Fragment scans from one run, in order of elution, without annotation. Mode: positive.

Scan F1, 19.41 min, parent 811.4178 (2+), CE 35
308.275 4
456.265 4
538.365 3
666.061 18
666.834 6
680.027 78
681.031 18
722.423 9
723.079 13
727.666 5
728.532 4
736.390 100
737.056 89
737.993 4
787.847 20
788.587 18
793.258 17
794.157 6
801.705 10
994.458 5
1065.496 13
1066.524 6
1164.504 30
1165.544 13
1166.585 5
1221.573 10
1222.605 8
1223.647 3

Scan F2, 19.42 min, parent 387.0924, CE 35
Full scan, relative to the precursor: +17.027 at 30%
145.117 2
177.102 18
207.145 10
225.098 30
267.122 4
333.051 4
339.058 10
339.943 10
350.302 8
351.033 68
353.206 13
353.998 60
355.211 7
355.912 27
356.886 3
367.823 7
368.947 100
371.072 18
371.918 77
373.793 3

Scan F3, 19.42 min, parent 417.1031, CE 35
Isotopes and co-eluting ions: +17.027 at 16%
156.111 6
175.987 10
206.209 30
221.152 13
224.093 10
225.158 25
244.988 8
247.216 16
255.203 19
327.022 10
328.341 14
335.958 24
353.900 14
357.005 13
370.246 6
371.387 31
372.898 25
375.841 7
377.840 11
379.691 15
381.302 10
387.149 20
389.440 6
398.145 80
399.058 100
400.081 25
402.173 26
407.384 28

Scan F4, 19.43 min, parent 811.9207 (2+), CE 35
308.159 3
666.244 13
667.128 7
671.895 2
680.250 45
681.051 19
723.134 12
723.925 2
728.205 4
736.818 100
737.552 46
788.354 18
789.063 12
793.646 8
794.463 6
802.179 10
994.520 2
995.465 4
996.502 2
1065.450 4
1066.540 5
1067.488 3
1164.666 10
1165.550 19
1166.573 7
1221.546 2
1222.551 7
1223.543 3

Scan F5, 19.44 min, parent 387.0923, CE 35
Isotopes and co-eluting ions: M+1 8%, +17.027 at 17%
145.109 3
177.101 30
189.137 3
207.172 19
225.123 50
267.038 4
333.172 12
339.006 5
340.039 5
351.080 81
353.142 5
354.006 31
355.327 5
356.034 16
369.083 100
370.845 10
371.872 38
372.966 2

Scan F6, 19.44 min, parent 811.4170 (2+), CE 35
308.247 5
439.161 3
456.325 4
538.223 3
665.740 9
666.708 14
680.142 78
681.043 11
722.358 10
723.267 11
728.048 9
736.368 100
737.066 83
788.160 30
789.214 7
793.194 9
793.893 5
794.536 3
801.728 8
994.562 5
995.517 3
1065.462 11
1066.573 8
1164.539 24
1165.538 14
1166.586 6
1221.564 10
1222.595 8

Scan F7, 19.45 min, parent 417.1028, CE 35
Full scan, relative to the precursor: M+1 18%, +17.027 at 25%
158.079 7
177.115 14
202.909 7
207.078 24
209.050 27
215.050 17
217.050 7
218.096 8
226.924 23
255.240 21
300.025 7
312.817 7
317.342 28
325.881 18
327.046 8
328.826 41
331.362 8
335.104 23
337.813 7
346.155 22
354.999 18
371.085 33
376.295 7
381.250 14
396.404 23
398.233 100
399.165 85
403.006 12

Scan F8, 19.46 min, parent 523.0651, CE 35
177.108 8
245.226 16
251.162 5
263.095 13
349.175 11
360.845 9
373.069 9
389.007 8
390.235 7
396.949 6
400.261 6
442.763 9
444.927 7
449.354 9
457.063 9
463.228 8
464.777 7
471.827 11
473.464 15
479.108 14
481.785 38
486.243 20
487.159 19
491.249 24
492.396 8
504.198 85
505.242 100
507.071 9

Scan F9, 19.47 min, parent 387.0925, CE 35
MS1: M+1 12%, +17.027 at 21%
177.064 15
207.206 20
225.112 46
267.092 3
333.142 12
351.054 66
354.049 7
356.084 5
369.062 100
371.112 4
371.968 8

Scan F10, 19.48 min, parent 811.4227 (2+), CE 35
308.209 3
665.873 7
666.572 8
679.824 32
680.434 20
681.050 9
722.437 7
723.192 10
727.762 4
728.457 2
736.589 100
737.567 16
788.151 21
789.002 3
793.188 9
794.058 4
801.682 7
994.497 4
995.478 2
1065.527 8
1066.552 4
1164.520 17
1165.543 10
1166.641 3
1221.549 8
1222.623 6

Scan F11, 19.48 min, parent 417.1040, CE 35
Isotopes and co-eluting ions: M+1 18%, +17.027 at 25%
146.945 6
169.927 8
202.213 16
206.064 12
207.003 15
216.987 10
224.128 25
243.188 24
251.264 22
254.143 11
255.121 30
258.210 7
262.316 14
279.040 7
329.142 12
331.242 24
335.071 55
356.324 20
357.056 25
358.830 12
380.339 25
383.165 15
384.186 12
387.378 17
388.277 9
398.297 100
399.022 53
402.046 10

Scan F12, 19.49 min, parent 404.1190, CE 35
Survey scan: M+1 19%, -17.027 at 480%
139.186 9
230.197 10
249.145 19
260.840 6
276.964 32
282.151 29
283.136 34
288.950 6
290.038 65
291.134 100
305.272 9
317.980 8
330.337 41
331.153 53
334.157 7
346.943 12
349.036 10
360.259 7
362.144 28
363.104 12
364.942 9
368.363 12
375.887 52
376.880 44
385.215 13
386.128 15
386.870 23
395.302 7

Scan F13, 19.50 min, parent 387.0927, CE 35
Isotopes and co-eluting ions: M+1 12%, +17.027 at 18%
149.072 2
177.100 5
189.065 3
207.170 22
225.124 55
266.980 2
333.255 15
351.120 53
353.995 5
355.830 5
369.092 100
371.805 8

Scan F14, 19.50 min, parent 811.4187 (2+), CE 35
308.213 3
456.137 3
538.416 3
555.376 3
666.067 17
667.048 6
680.077 71
681.019 14
722.668 21
723.481 4
727.844 7
728.627 3
736.326 80
737.055 100
788.149 27
788.982 8
792.798 5
793.704 12
801.698 9
994.372 6
1065.431 11
1066.490 6
1164.549 25
1165.568 13
1166.513 6
1221.579 11
1222.551 9
1223.638 3

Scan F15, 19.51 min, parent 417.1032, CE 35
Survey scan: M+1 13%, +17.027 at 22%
168.149 10
170.011 8
204.124 15
233.127 11
255.016 23
261.250 15
265.955 9
273.149 9
283.302 16
296.934 9
303.359 15
304.065 8
327.127 24
329.161 23
331.359 13
335.093 14
343.073 8
371.132 15
374.340 10
374.961 10
380.220 38
381.359 24
387.200 22
389.178 24
394.989 27
398.125 100
399.106 93
408.488 52

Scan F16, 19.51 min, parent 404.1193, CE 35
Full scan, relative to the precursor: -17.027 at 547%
229.046 7
233.150 16
246.806 4
250.257 4
271.024 3
276.842 12
283.153 21
289.955 40
290.987 100
302.903 5
315.778 5
318.962 10
329.112 6
330.200 19
331.049 26
333.867 4
358.214 10
361.961 22
372.168 6
375.237 9
376.153 33
377.112 20
385.434 13
386.280 13
387.010 9
387.955 7
388.968 16
390.183 6

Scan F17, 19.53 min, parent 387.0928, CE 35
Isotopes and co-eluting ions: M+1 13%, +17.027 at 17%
123.160 7
177.061 19
207.095 22
225.174 52
333.161 12
350.145 4
351.090 56
353.046 3
353.962 8
355.961 5
369.127 100
370.852 4
372.033 11

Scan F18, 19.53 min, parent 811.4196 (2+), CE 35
308.279 3
456.362 2
665.831 8
666.511 9
680.118 48
681.023 10
722.635 13
723.587 2
727.673 5
728.500 2
736.595 100
737.472 19
787.839 11
788.585 11
793.244 7
794.167 3
801.781 7
994.421 4
995.529 2
1065.400 8
1066.561 4
1164.543 17
1165.559 10
1166.509 3
1221.552 6
1222.583 3

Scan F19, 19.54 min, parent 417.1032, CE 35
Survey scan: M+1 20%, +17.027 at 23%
123.104 27
177.150 12
177.929 10
203.169 23
206.934 27
222.216 21
253.217 13
254.160 26
291.167 20
303.139 25
304.256 18
310.781 35
329.060 45
336.188 12
342.974 12
344.750 31
350.124 20
355.925 33
359.167 35
371.072 72
373.036 28
380.245 18
387.321 21
398.085 71
399.136 100
401.102 24
401.943 28
403.048 15

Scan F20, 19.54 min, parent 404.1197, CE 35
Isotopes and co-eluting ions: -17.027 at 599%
177.047 7
201.226 7
202.148 5
225.228 4
229.168 9
259.140 5
277.067 10
282.338 8
283.182 9
285.919 6
289.157 6
290.156 31
291.051 100
305.164 7
315.998 6
318.126 11
319.029 12
329.294 16
330.357 30
331.179 24
346.720 5
349.076 5
359.392 21
362.155 8
376.067 4
376.978 19
386.066 27
388.239 18

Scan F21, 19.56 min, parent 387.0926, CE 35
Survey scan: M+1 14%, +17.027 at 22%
123.142 6
145.073 3
165.117 2
177.136 19
207.225 23
225.089 57
333.238 8
339.069 3
340.013 4
351.080 61
353.000 2
353.954 21
355.849 12
369.021 100
371.093 4
371.986 27

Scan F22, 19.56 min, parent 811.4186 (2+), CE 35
308.218 3
439.192 2
456.380 2
665.829 9
666.614 7
680.037 51
681.063 10
722.631 11
727.687 4
728.438 3
736.603 100
737.578 16
788.063 16
788.898 2
789.513 2
792.842 3
793.642 8
801.677 10
994.518 4
1065.523 8
1066.514 5
1164.512 16
1165.510 11
1166.601 3
1221.668 6
1222.682 5

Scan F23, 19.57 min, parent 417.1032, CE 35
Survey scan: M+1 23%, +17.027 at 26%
178.977 15
205.799 14
207.140 18
237.249 14
250.252 21
251.023 18
254.974 23
273.319 13
303.205 40
304.114 10
323.979 34
325.312 15
327.400 24
328.935 50
334.209 11
344.264 14
349.190 28
353.147 14
371.196 61
373.060 24
375.992 34
381.434 19
389.070 64
393.678 48
398.261 25
399.181 100
403.369 28
408.258 58

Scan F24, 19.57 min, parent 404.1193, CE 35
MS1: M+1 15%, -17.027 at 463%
177.108 41
201.061 12
202.055 24
230.029 14
249.114 15
265.165 7
275.976 16
277.165 12
282.016 8
284.261 5
290.017 59
290.985 100
318.074 6
319.081 17
329.789 25
330.886 55
348.920 19
358.221 14
360.991 16
362.066 17
371.713 12
374.855 5
375.968 23
376.944 28
380.758 5
385.918 14
386.920 11
388.948 13

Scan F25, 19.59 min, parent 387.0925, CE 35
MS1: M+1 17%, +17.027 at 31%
123.132 5
145.094 2
155.095 19
177.067 23
189.044 3
207.143 40
225.207 100
323.166 2
333.137 9
338.995 8
339.933 10
341.160 3
343.251 2
351.003 86
353.011 11
354.006 58
355.007 4
355.967 31
356.877 2
357.802 4
368.173 10
369.006 96
370.863 15
372.024 81

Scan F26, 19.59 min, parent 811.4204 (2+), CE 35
308.183 2
456.245 2
666.090 10
667.036 2
679.790 24
680.530 30
681.455 3
722.562 12
727.967 4
736.609 100
737.521 15
788.124 16
789.071 5
792.795 4
793.733 6
801.714 4
994.389 4
1065.500 7
1066.483 3
1164.552 15
1165.562 9
1166.601 3
1221.568 5
1222.596 3

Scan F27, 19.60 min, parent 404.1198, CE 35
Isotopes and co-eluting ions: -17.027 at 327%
145.124 5
149.106 4
177.066 53
201.981 13
233.068 5
249.102 4
265.272 5
277.033 16
280.138 4
286.964 11
289.074 6
290.204 26
291.070 100
304.998 8
319.040 5
329.956 20
330.959 43
341.995 5
346.051 7
347.183 5
350.353 6
359.273 7
362.149 10
368.888 7
376.036 15
376.987 39
389.003 5
390.319 5

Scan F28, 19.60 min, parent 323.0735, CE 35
105.103 5
151.967 48
177.006 2
193.991 100
249.129 4
306.129 10

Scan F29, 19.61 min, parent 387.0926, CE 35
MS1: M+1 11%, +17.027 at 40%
123.154 2
144.945 2
155.074 26
165.132 5
176.186 2
177.017 13
207.195 24
225.177 90
323.076 3
333.121 4
338.995 10
340.077 11
341.155 3
350.977 66
352.968 5
354.037 56
355.279 6
355.920 31
356.785 4
357.897 3
359.191 2
368.132 4
368.944 80
369.965 3
371.774 100

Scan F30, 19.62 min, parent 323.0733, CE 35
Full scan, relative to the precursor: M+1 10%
105.077 6
152.034 44
193.977 100
249.035 4
304.982 2
306.076 9

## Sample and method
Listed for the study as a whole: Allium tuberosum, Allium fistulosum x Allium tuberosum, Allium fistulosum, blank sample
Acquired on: LTQ-FT (Thermo Fisher Scientific)
Run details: cultivar: Kinumidori; tissue: leaf; organism: Allium tuberosum
Study: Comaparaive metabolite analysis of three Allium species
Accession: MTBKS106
